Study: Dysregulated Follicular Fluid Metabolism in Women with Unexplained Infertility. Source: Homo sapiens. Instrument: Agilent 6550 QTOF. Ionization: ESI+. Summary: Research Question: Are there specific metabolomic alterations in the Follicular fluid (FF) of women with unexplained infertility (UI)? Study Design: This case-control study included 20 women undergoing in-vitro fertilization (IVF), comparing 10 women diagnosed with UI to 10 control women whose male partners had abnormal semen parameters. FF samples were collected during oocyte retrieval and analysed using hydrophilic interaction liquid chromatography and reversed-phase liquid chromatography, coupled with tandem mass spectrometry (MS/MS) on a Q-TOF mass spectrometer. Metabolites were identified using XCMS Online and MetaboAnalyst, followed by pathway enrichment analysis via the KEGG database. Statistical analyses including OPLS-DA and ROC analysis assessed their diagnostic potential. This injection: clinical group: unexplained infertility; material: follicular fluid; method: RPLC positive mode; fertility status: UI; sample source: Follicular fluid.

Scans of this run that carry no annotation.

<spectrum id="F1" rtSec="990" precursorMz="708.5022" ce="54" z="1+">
<mass_to_charge>102.0898 104.1057 124.9993 152.8873 176.1029 184.0712 184.2362 185.0701 202.1056 327.0703 383.1350 439.1945 495.2581 551.3163</mass_to_charge>
<h>109 120 437 88 97 1000 81 215 73 343 318 579 907 71</h>
</spectrum>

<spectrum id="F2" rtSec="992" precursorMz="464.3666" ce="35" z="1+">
<mass_to_charge>111.0422 114.0590 119.0825 121.0989 149.0201 150.0249 159.1108 179.8917 182.1482 185.1309 198.1271 244.1261 404.2959 462.3011</mass_to_charge>
<h>212 149 309 183 1000 165 144 165 188 170 176 320 161 147</h>
</spectrum>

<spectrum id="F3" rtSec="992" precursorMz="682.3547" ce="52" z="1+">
<mass_to_charge>102.0896 104.1059 123.1133 209.1630 235.9924 257.9840 273.9651 308.2906 315.0486 337.0167 393.0788 525.1699 542.3646 576.6596</mass_to_charge>
<h>608 482 149 274 219 133 171 248 130 1000 144 418 160 139</h>
</spectrum>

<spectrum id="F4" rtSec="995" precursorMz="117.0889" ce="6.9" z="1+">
<mass_to_charge>116.1029 116.9928 117.0685</mass_to_charge>
<h>601 1000 846</h>
</spectrum>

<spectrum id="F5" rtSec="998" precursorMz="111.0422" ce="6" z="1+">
<mass_to_charge>110.0592 111.0423 111.0771 111.3890</mass_to_charge>
<h>98 1000 6 18</h>
</spectrum>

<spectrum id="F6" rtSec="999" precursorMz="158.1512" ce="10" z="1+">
<mass_to_charge>100.0744 102.0903 103.0953 114.9792 124.9557 130.1035 143.0006 158.1506</mass_to_charge>
<h>16 344 51 22 48 18 21 1000</h>
</spectrum>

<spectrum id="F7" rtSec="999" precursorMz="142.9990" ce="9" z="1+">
<mass_to_charge>101.9634 128.0460</mass_to_charge>
<h>1000 475</h>
</spectrum>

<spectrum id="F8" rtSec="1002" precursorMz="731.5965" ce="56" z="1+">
<mass_to_charge>104.1063 124.9975 184.0703</mass_to_charge>
<h>66 175 1000</h>
</spectrum>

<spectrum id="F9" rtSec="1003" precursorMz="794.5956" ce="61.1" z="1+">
<mass_to_charge>104.1044 124.9978 166.0591 184.0701 185.0726 186.0751</mass_to_charge>
<h>70 144 67 1000 114 47</h>
</spectrum>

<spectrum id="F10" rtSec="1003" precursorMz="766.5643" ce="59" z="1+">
<mass_to_charge>104.1050 124.9971 135.1163 145.0448 184.0699 185.0735 186.0739 202.1078</mass_to_charge>
<h>118 250 49 58 1000 273 136 42</h>
</spectrum>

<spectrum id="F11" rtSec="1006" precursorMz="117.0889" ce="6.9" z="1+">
<mass_to_charge>117.0664</mass_to_charge>
<h>1000</h>
</spectrum>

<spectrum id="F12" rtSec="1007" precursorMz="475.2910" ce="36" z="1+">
<mass_to_charge>102.0901 109.0998 114.0696 119.0828 133.0972 175.0092 216.1205 249.0622 251.0442 252.0448 273.2104 307.1038 308.1061 428.3777</mass_to_charge>
<h>103 150 109 162 106 178 100 203 1000 211 106 594 268 114</h>
</spectrum>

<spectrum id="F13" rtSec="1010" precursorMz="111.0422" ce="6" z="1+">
<mass_to_charge>111.0213 111.0423</mass_to_charge>
<h>10 1000</h>
</spectrum>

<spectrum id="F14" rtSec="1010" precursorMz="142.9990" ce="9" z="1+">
<mass_to_charge>102.0904 111.1599 111.1890 142.9966</mass_to_charge>
<h>374 126 188 1000</h>
</spectrum>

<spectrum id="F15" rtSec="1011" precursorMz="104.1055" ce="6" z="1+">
<mass_to_charge>104.1048 104.1412</mass_to_charge>
<h>1000 6</h>
</spectrum>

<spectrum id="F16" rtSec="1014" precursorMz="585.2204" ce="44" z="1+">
<mass_to_charge>102.0872 104.1054 145.0441 166.0606 184.0670 193.9972 208.0671 213.8838 214.8936 272.9567 273.9643 299.1356 315.9756 328.9792</mass_to_charge>
<h>101 909 88 403 179 123 122 85 309 398 1000 97 98 85</h>
</spectrum>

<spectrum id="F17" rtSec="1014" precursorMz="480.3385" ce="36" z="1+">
<mass_to_charge>102.0886 104.1048 105.1070 109.0993 124.9976 163.0135 164.0154 165.0737 166.0594 181.0229 184.0704 240.0954 478.3216 480.3354</mass_to_charge>
<h>95 675 100 81 1000 467 53 55 185 270 482 135 98 86</h>
</spectrum>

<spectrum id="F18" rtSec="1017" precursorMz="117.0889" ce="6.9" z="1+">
<mass_to_charge>116.0621 117.0760 117.0874</mass_to_charge>
<h>1000 702 800</h>
</spectrum>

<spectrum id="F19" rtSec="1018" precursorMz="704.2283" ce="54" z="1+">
<mass_to_charge>104.1052 124.9975 166.0599 184.0706 272.9562 273.9644</mass_to_charge>
<h>406 144 61 1000 54 74</h>
</spectrum>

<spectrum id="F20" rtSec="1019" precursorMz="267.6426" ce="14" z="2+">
<mass_to_charge>133.8845 136.0574 145.0621 149.1331 150.9440 152.0518 155.0647 167.9995 168.0583 184.0944 192.9352 207.0594 213.0246 249.1833</mass_to_charge>
<h>577 669 596 558 678 503 656 732 567 763 809 1000 512 604</h>
</spectrum>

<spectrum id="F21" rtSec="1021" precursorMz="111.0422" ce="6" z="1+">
<mass_to_charge>111.0419 111.0785</mass_to_charge>
<h>1000 30</h>
</spectrum>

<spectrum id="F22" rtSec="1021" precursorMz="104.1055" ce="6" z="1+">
<mass_to_charge>104.1042</mass_to_charge>
<h>1000</h>
</spectrum>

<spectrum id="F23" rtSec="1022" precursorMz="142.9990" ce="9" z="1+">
<mass_to_charge>100.9531 101.0266 102.0625 107.0435 111.0438 113.0379 115.0350</mass_to_charge>
<h>330 382 1000 930 926 449 471</h>
</spectrum>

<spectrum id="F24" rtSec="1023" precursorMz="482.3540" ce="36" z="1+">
<mass_to_charge>104.1053 105.1077 124.9973 150.0237 166.0600 181.0222 184.0701</mass_to_charge>
<h>1000 47 425 43 134 86 653</h>
</spectrum>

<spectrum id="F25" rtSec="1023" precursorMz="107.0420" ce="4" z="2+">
<mass_to_charge>105.0708 108.7434 109.0835</mass_to_charge>
<h>1000 124 625</h>
</spectrum>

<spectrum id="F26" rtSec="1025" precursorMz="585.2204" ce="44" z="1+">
<mass_to_charge>102.0869 104.1052 105.1067 166.0581 184.0695 208.0691 213.8839 214.8930 255.8912 272.9571 273.9631 278.0089 286.9700 315.9749</mass_to_charge>
<h>182 1000 132 194 213 150 103 372 127 182 857 156 128 323</h>
</spectrum>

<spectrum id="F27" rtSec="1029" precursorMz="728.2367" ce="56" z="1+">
<mass_to_charge>104.1060 156.0992 166.0582 184.0700 193.9942 243.0747 271.9716 273.9646 292.9604 294.1078 339.2829 457.7908 519.1619 533.0701</mass_to_charge>
<h>995 177 234 1000 141 87 67 296 81 100 90 70 128 71</h>
</spectrum>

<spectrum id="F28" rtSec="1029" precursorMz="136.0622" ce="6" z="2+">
<mass_to_charge>106.9426 107.0469 108.0402 116.9923 117.0685 119.0327 120.0488 122.0688 136.0590 138.0508</mass_to_charge>
<h>30 83 10 73 27 163 35 61 1000 17</h>
</spectrum>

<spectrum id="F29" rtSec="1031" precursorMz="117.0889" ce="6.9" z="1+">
<mass_to_charge>116.0683 117.0197 117.0425 117.0648 117.0901</mass_to_charge>
<h>390 1000 279 458 381</h>
</spectrum>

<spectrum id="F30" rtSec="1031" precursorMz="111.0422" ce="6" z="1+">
<mass_to_charge>110.0590 111.0421 111.0774 111.1056</mass_to_charge>
<h>18 1000 86 15</h>
</spectrum>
